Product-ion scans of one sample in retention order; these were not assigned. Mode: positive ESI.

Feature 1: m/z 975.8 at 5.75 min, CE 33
405.4(29)
519.5(78)
520.6(20)
535.4(81)
536.5(25)
681.5(999)
682.5(279)
697.6(862)
698.6(221)
813.7(135)
814.8(55)
905.8(33)
907.8(40)

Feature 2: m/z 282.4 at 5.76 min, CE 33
135.0(48)
137.0(37)
149.1(70)
163.1(69)
170.1(38)
177.1(55)
184.2(38)
198.2(49)
212.2(41)
226.2(37)
247.3(752)
248.4(127)
265.2(999)
266.4(117)

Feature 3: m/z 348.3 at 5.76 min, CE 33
331.2(999)

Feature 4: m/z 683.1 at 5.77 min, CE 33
347.3(512)
349.4(367)
369.4(999)
403.4(387)
405.3(554)
413.2(891)
425.5(578)
426.5(460)
427.4(328)
519.6(246)
651.5(715)
664.9(717)
665.7(475)
666.8(453)

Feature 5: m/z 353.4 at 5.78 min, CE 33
194.2(920)
207.0(628)
217.0(432)
322.9(421)
335.1(999)

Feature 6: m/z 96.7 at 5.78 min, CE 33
95.9(999)
96.9(217)

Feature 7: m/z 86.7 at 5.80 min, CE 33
55.0(1)
68.9(1)
86.8(999)

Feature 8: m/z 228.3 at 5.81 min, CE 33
94.9(42)
97.0(36)
109.1(31)
132.9(22)
147.1(29)
151.1(35)
159.0(175)
175.1(542)
176.3(21)
193.1(999)
194.2(29)
209.4(20)
210.3(450)
211.2(666)

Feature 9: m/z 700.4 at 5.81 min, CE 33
269.2(56)
357.4(412)
358.4(72)
375.0(36)
429.4(855)
430.3(179)
443.3(99)
497.4(89)
537.5(37)
546.5(36)
680.9(65)
681.6(173)
682.6(112)
683.5(999)

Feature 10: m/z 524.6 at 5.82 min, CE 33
184.1(285)
506.5(999)
507.6(220)

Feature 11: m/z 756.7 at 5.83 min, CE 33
455.5(147)
478.4(425)
483.6(182)
496.7(360)
500.6(330)
573.7(152)
577.7(140)
695.7(774)
696.6(999)
697.6(256)
720.8(222)
721.9(138)
737.5(138)
738.5(154)

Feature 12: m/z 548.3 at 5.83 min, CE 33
261.2(22)
288.3(28)
289.2(430)
400.3(123)
401.2(999)
487.4(36)
488.4(45)
529.7(42)
530.9(343)

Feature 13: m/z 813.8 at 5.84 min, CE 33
425.5(23)
519.4(999)
520.5(204)
535.5(627)
536.6(141)
703.6(53)

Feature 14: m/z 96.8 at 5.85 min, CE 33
95.9(999)
96.8(238)

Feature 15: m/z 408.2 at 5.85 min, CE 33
206.1(44)
220.2(241)
221.2(668)
222.2(103)
248.3(49)
249.2(381)
250.2(999)
266.2(618)
271.1(29)
294.3(273)
334.5(58)
362.5(759)
389.5(21)
391.3(420)

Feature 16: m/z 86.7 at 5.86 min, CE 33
86.0(122)
86.9(999)

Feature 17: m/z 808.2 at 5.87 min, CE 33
495.5(659)
496.5(203)
497.5(143)
523.6(209)
524.5(161)
525.5(118)
535.7(102)
551.6(186)
553.4(232)
623.7(186)
746.7(248)
747.6(999)
748.6(207)
788.9(119)

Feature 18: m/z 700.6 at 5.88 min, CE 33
357.4(128)
375.0(21)
429.3(225)
430.4(33)
601.7(23)
641.6(28)
681.3(91)
683.3(999)

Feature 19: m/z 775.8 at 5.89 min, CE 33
493.5(308)
494.6(84)
495.5(999)
496.5(190)
521.4(409)
522.5(96)
523.5(120)
524.5(25)

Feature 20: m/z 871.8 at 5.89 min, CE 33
533.5(499)
534.5(118)
591.8(20)
592.8(251)
593.5(999)
594.5(324)
803.9(20)
811.6(21)

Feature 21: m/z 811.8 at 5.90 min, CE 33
315.4(67)
519.5(999)
520.5(238)
533.5(474)
534.5(120)
649.5(26)

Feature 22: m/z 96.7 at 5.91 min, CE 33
95.8(999)
96.9(222)

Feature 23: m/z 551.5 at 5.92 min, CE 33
175.1(189)
197.3(146)
211.1(137)
223.1(173)
265.2(139)
277.1(138)
345.3(290)
359.3(142)
397.5(150)
411.5(231)
429.4(287)
459.6(144)
495.5(320)
533.5(999)

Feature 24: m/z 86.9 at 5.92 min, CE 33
54.9(1)
86.8(999)

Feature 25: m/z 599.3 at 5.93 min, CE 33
191.2(144)
209.2(153)
221.1(150)
223.1(196)
289.3(173)
361.5(146)
411.5(235)
427.4(144)
429.3(329)
509.5(181)
531.6(139)
549.5(999)
567.5(995)
581.5(629)

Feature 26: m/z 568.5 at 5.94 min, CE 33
183.0(76)
185.2(86)
187.1(60)
197.2(142)
209.2(68)
211.0(83)
323.3(90)
338.4(819)
429.4(116)
430.3(149)
458.4(76)
476.4(999)
549.6(229)
550.6(125)

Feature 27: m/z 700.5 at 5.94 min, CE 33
357.4(89)
429.4(178)
430.5(37)
631.6(31)
665.5(26)
669.9(29)
682.6(168)
683.4(999)

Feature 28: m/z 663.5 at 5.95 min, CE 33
351.3(25)
407.4(25)
495.5(82)
551.5(624)
607.4(999)

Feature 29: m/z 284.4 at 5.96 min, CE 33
87.9(788)
97.0(127)
102.0(999)
116.0(493)
121.1(118)
130.1(280)
144.0(182)
158.3(236)
172.0(306)
186.2(274)
200.2(332)
214.3(388)
228.3(195)
242.2(135)

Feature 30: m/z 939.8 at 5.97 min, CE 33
405.4(26)
497.5(68)
498.5(21)
521.4(58)
659.6(999)
660.5(265)
683.5(806)
684.6(246)
777.7(110)
778.8(57)

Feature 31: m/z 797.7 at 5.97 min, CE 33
519.4(999)
520.4(242)

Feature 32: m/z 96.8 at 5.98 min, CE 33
95.9(999)
96.9(180)

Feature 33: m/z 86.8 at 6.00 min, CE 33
86.2(131)
86.9(999)

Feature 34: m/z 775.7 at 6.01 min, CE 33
497.4(414)
498.5(94)
519.5(999)
520.5(238)

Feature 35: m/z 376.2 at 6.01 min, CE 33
341.5(26)
359.2(999)

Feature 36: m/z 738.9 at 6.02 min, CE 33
481.5(153)
482.7(545)
483.5(999)
484.7(258)
493.7(87)
511.4(86)
556.6(91)
557.8(239)
558.8(115)
575.8(301)
665.6(95)
719.8(532)
720.7(116)
721.6(87)

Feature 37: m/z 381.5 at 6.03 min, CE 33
353.4(999)
363.3(852)
364.3(419)

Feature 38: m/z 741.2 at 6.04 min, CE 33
381.4(999)

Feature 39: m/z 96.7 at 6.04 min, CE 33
55.0(5)
97.0(999)

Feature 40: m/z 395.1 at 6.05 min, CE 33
152.9(999)
264.3(56)
265.0(234)
283.1(156)

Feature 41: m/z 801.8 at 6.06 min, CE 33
519.5(25)
521.5(999)
522.5(203)

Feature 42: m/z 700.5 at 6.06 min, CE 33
357.4(169)
429.4(292)
430.5(23)
459.5(21)
639.5(21)
680.6(34)
681.5(96)
682.8(82)
683.6(999)

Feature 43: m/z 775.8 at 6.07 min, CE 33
497.5(412)
498.6(80)
519.4(999)
520.5(249)

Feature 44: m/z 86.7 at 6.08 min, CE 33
86.1(151)
86.9(999)

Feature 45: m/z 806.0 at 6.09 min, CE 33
497.5(341)
519.5(152)
520.6(497)
521.6(886)
522.5(872)
523.5(999)
524.5(965)
525.5(553)
526.5(395)
549.5(621)
550.5(142)
605.5(80)
786.8(73)
787.8(139)

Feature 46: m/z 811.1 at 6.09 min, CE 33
417.3(999)

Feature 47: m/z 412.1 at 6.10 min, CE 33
176.1(233)
227.2(321)
249.6(213)
301.4(626)
307.5(265)
309.5(227)
337.6(422)
356.4(213)
375.3(189)
385.3(341)
392.8(318)
394.4(214)
397.0(999)
398.6(481)

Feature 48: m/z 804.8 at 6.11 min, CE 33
519.5(258)
520.6(393)
521.5(478)
522.6(172)
523.7(142)
524.3(181)
525.3(210)
605.6(337)
606.7(999)
607.5(572)
619.8(170)
664.2(103)
687.1(113)
785.9(149)

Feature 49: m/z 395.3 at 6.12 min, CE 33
152.1(27)
153.0(999)
264.0(35)
264.9(261)

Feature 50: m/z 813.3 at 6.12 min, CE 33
417.4(999)
418.4(232)

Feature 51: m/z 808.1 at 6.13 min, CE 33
262.4(267)
505.6(117)
531.5(224)
540.3(180)
551.6(152)
628.4(127)
629.0(999)
677.8(164)
691.7(130)
697.0(155)
723.1(113)
774.3(211)
789.1(255)
789.8(157)

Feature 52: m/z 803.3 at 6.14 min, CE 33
519.5(999)
520.5(300)
521.5(61)
523.6(887)
524.5(265)
525.6(59)

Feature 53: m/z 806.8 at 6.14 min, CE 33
497.6(414)
520.6(46)
521.5(64)
522.7(67)
523.5(61)
526.5(76)
527.5(45)
549.5(38)
551.5(999)
631.7(70)
645.9(44)
771.8(39)
787.7(58)
789.0(48)

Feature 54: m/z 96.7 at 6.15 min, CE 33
95.9(999)
96.8(324)

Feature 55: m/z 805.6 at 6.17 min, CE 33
507.5(26)
519.6(999)
520.5(450)
521.5(203)
522.7(62)
523.6(49)
524.6(114)
525.5(460)
526.5(133)
605.7(78)
606.6(28)
619.4(32)
786.7(38)
787.8(44)

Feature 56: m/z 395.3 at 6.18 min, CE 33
152.9(999)
264.1(41)
264.9(267)

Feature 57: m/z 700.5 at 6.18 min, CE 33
357.3(126)
358.3(26)
429.4(284)
430.4(51)
681.1(25)
681.7(119)
683.4(999)

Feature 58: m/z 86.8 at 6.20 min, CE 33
85.8(88)
86.9(999)

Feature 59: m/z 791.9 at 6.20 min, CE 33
465.4(24)
497.5(396)
498.5(102)
535.4(999)
536.5(209)
601.8(23)
605.7(179)
606.8(73)
721.7(55)
733.6(29)
773.3(24)

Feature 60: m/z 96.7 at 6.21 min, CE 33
68.1(4)
69.0(3)
95.0(24)
96.8(999)

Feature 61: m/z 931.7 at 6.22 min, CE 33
405.4(21)
491.4(79)
519.4(31)
653.5(999)
654.6(255)
681.5(419)
682.6(130)
769.6(97)
770.7(33)

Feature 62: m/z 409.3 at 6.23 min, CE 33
153.0(999)
264.2(26)
265.0(152)
278.9(26)
283.1(777)

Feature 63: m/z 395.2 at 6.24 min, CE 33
152.4(56)
153.0(999)
264.3(72)
264.9(219)

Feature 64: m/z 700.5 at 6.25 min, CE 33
269.2(56)
339.5(41)
357.4(473)
375.2(79)
385.4(38)
411.4(31)
429.3(999)
430.3(140)
441.6(30)
447.5(21)
665.4(24)
681.2(246)
682.0(103)
683.3(720)

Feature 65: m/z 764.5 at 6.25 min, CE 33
233.1(67)
307.5(102)
325.3(160)
369.3(83)
387.4(129)
405.5(123)
423.3(276)
465.5(71)
507.5(78)
577.8(101)
711.5(67)
729.5(999)
744.7(64)
747.5(183)

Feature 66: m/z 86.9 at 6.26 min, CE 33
86.0(100)
86.9(999)

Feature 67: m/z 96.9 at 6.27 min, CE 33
95.0(43)
97.0(999)

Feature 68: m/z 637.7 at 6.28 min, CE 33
221.1(233)
337.4(256)
339.5(381)
377.9(221)
385.1(202)
399.6(226)
494.3(202)
502.9(510)
503.5(397)
585.1(234)
601.6(812)
602.7(299)
619.6(999)
620.7(571)

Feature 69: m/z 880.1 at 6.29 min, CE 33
287.2(150)
577.7(328)
579.1(145)
579.9(368)
597.9(132)
601.6(999)
602.6(230)
605.7(318)
607.8(408)
623.6(128)
832.7(123)
861.0(446)
861.8(235)
862.7(141)

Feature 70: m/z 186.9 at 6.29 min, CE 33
88.0(53)
110.9(29)
122.9(42)
141.1(30)
151.2(90)
153.8(147)
155.1(314)
158.0(41)
168.1(196)
169.0(999)
170.0(194)
171.7(29)
172.9(40)
187.1(33)

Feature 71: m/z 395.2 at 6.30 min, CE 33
152.1(25)
153.0(999)
264.3(70)
265.0(189)

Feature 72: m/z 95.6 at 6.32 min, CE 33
94.9(590)
96.0(999)

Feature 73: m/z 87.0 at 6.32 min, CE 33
86.1(158)
87.0(999)

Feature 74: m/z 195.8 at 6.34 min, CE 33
163.8(999)
177.0(26)
177.9(34)
181.7(55)

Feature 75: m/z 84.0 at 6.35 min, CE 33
83.9(999)

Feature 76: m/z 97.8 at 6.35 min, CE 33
55.0(9)
68.9(22)
70.0(6)
95.1(6)
98.0(999)

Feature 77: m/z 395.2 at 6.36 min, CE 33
153.0(999)
264.2(43)
264.9(260)

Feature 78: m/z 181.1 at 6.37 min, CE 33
132.1(48)
133.0(606)
134.0(999)
135.0(211)
135.9(23)
147.9(35)
148.9(292)
161.1(27)
162.1(86)
163.0(309)
164.0(41)

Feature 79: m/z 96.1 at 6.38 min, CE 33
62.9(1)
67.9(3)
69.1(1)
92.9(1)
95.8(999)

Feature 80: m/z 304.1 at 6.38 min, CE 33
199.0(201)
271.1(44)
272.1(32)
285.4(48)
286.0(39)
286.9(999)

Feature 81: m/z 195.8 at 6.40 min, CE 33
163.9(999)
181.6(52)

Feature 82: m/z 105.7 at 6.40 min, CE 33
59.8(26)
72.9(19)
77.0(21)
86.9(41)
87.9(117)
89.0(66)
93.0(11)
105.9(999)

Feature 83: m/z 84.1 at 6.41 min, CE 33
83.9(999)

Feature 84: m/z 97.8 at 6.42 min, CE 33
54.9(9)
69.0(22)
97.9(999)

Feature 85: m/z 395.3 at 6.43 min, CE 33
152.9(999)
264.1(40)
264.9(279)

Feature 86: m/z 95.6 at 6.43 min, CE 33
94.9(999)
96.0(844)

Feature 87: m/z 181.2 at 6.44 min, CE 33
132.1(49)
133.0(600)
134.0(999)
135.0(281)
136.1(28)
149.0(102)
160.9(24)
161.9(66)
163.0(242)
164.0(41)

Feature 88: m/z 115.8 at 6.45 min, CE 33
70.0(32)
83.9(999)
86.9(26)
87.9(22)
96.9(92)
98.0(30)
115.8(930)

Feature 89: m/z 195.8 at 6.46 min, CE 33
163.2(60)
164.0(999)
181.8(42)

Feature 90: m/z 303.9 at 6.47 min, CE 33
110.9(26)
199.1(232)
270.9(37)
271.9(30)
285.3(37)
286.8(999)

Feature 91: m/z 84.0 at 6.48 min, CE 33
82.9(11)
83.8(999)

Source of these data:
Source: Nicotiana tabacum
Material: leaf
Method: LC-MS positive ion mode, Thermo LTQ
Strain: White Burley
Dataset: M-CMV infected Nicotiana tabacum
Accession: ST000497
